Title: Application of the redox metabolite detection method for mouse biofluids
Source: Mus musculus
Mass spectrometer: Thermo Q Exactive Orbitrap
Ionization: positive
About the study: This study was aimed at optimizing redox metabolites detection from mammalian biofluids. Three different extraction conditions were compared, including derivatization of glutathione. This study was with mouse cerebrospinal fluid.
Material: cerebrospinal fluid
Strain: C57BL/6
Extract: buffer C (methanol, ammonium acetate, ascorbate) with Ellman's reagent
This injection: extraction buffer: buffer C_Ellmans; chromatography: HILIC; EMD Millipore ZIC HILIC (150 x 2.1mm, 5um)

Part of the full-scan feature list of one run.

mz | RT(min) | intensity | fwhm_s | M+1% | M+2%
142.948 | 10.69 | 3.0e5 | 20 | - | -
233.113 | 10.76 | 1.9e5 | 13 | - | -
74.096 | 10.84 | 4.1e6 | 9 | - | -
114.091 | 10.87 | 5.1e5 | 83 | - | -
135.101 | 10.87 | 4.0e5 | 17 | - | -
233.149 | 10.87 | 3.2e5 | 13 | - | -
231.011 | 10.87 | 1.8e5 | 15 | - | -
407.269 | 10.87 | 1.7e5 | 125 | 26 | -
252.992 | 10.91 | 5.9e5 | 22 | 7 | -
181.008 | 10.91 | 3.4e5 | 33 | - | -
598.000 | 10.91 | 3.0e5 | 28 | 27 | 16
482.997 | 10.91 | 1.3e5 | 17 | - | -
104.107 | 11.02 | 2.6e6 | 33 | 6 | -
147.076 | 11.02 | 8.9e5 | 9 | - | -
165.087 | 11.02 | 6.2e5 | 9 | - | -
391.044 | 11.02 | 2.1e5 | 24 | 16 | -
74.096 | 11.16 | 7.4e6 | 11 | - | -
414.005 | 11.16 | 4.8e5 | 9 | - | -
418.961 | 11.16 | 1.6e5 | 7 | - | -
74.096 | 11.27 | 5.8e6 | 11 | - | -
135.101 | 11.38 | 3.8e5 | 28 | - | -
231.097 | 11.38 | 1.6e5 | 9 | - | -
74.096 | 11.42 | 5.0e6 | 13 | - | -
128.953 | 11.46 | 2.2e5 | 35 | - | -
164.067 | 11.53 | 1.7e5 | 391 | - | -
123.040 | 11.64 | 2.9e5 | 255 | - | -
156.948 | 11.64 | 1.5e5 | 18 | - | -
74.096 | 11.71 | 5.7e6 | 28 | - | -
602.020 | 11.71 | 1.8e5 | 22 | 32 | 18
619.166 | 11.82 | 2.7e5 | 15 | 21 | 9
142.938 | 11.89 | 2.6e5 | 20 | - | -
164.920 | 11.89 | 1.8e5 | 20 | - | -
203.150 | 12.00 | 1.4e5 | 24 | - | -
180.086 | 12.04 | 6.3e5 | 48 | - | -
147.076 | 12.04 | 2.1e5 | 9 | - | -
162.076 | 12.08 | 4.6e5 | 57 | 8 | -
243.965 | 12.18 | 4.7e5 | 22 | 9 | -
320.000 | 12.18 | 1.6e5 | 26 | - | -
135.101 | 12.29 | 4.2e5 | 66 | - | -
74.096 | 12.33 | 5.4e6 | 20 | - | -
74.096 | 12.59 | 5.8e6 | 15 | - | -
135.102 | 12.59 | 3.5e5 | 11 | - | -
149.023 | 12.62 | 3.0e5 | 77 | - | -
74.096 | 12.70 | 5.5e6 | 7 | - | -
114.091 | 12.70 | 4.7e5 | 35 | - | -
189.160 | 12.80 | 7.6e5 | 20 | 10 | -
135.101 | 12.88 | 3.6e5 | 28 | - | -
74.096 | 12.91 | 5.6e6 | 20 | - | -
191.139 | 12.91 | 6.0e5 | 22 | 9 | -
165.087 | 12.91 | 2.0e5 | 9 | - | -
414.005 | 13.02 | 7.5e5 | 9 | 18 | -
418.961 | 13.02 | 3.7e5 | 7 | - | -
97.991 | 13.06 | 1.5e5 | 568 | - | -
114.091 | 13.17 | 4.7e5 | 24 | - | -
149.023 | 13.24 | 3.0e5 | 84 | 12 | -
74.096 | 13.28 | 5.2e6 | 9 | - | -
165.087 | 13.28 | 2.4e5 | 9 | - | -
147.076 | 13.28 | 1.5e5 | 9 | - | -
135.101 | 13.42 | 3.6e5 | 26 | - | -
414.005 | 13.53 | 3.9e5 | 17 | - | -
165.087 | 13.53 | 2.0e5 | 17 | - | -
147.076 | 13.64 | 1.4e5 | 13 | - | -
74.096 | 13.72 | 4.4e6 | 11 | - | -
123.040 | 13.72 | 3.0e5 | 106 | - | -
157.170 | 13.72 | 2.5e5 | 74 | - | -
128.953 | 13.75 | 5.9e5 | 275 | - | -
74.096 | 13.83 | 4.7e6 | 11 | - | -
114.091 | 13.83 | 4.6e5 | 26 | - | -
135.101 | 13.86 | 3.6e5 | 13 | - | -
74.096 | 14.01 | 5.4e6 | 16 | - | -
147.113 | 14.11 | 2.1e6 | 21 | 8 | -
130.086 | 14.11 | 1.2e6 | 21 | 7 | -
155.127 | 14.11 | 7.1e5 | 20 | - | -
137.103 | 14.11 | 3.6e5 | 22 | - | -
135.102 | 14.16 | 3.6e5 | 27 | - | -
114.091 | 14.23 | 4.8e5 | 8 | - | -
149.023 | 14.23 | 2.6e5 | 20 | - | -
74.096 | 14.26 | 6.7e6 | 15 | - | -
246.181 | 14.26 | 1.5e5 | 23 | 13 | -
414.005 | 14.41 | 1.1e6 | 6 | 16 | 7
418.961 | 14.41 | 4.2e5 | 6 | - | -
135.101 | 14.61 | 3.6e5 | 14 | - | -
175.119 | 14.64 | 5.2e6 | 12 | - | -
414.005 | 14.66 | 6.1e5 | 6 | - | -
175.119 | 14.74 | 6.5e6 | 17 | 7 | -
184.124 | 14.76 | 2.8e5 | 27 | - | -
430.000 | 14.76 | 1.7e5 | 24 | - | -
74.096 | 14.86 | 7.0e6 | 15 | - | -
185.127 | 14.86 | 6.0e6 | 27 | - | -
149.023 | 14.86 | 2.8e5 | 149 | 13 | -
74.096 | 14.96 | 6.7e6 | 9 | - | -
114.091 | 15.06 | 5.5e5 | 50 | - | -
74.096 | 15.09 | 7.1e6 | 11 | - | -
139.123 | 15.09 | 7.2e5 | 60 | - | -
74.096 | 15.19 | 5.1e6 | 6 | - | -
114.091 | 15.21 | 4.9e5 | 12 | - | -
139.123 | 15.42 | 6.9e5 | 14 | - | -
135.101 | 15.42 | 3.8e5 | 15 | - | -
74.096 | 15.44 | 7.2e6 | 8 | - | -
114.091 | 15.44 | 4.8e5 | 14 | - | -
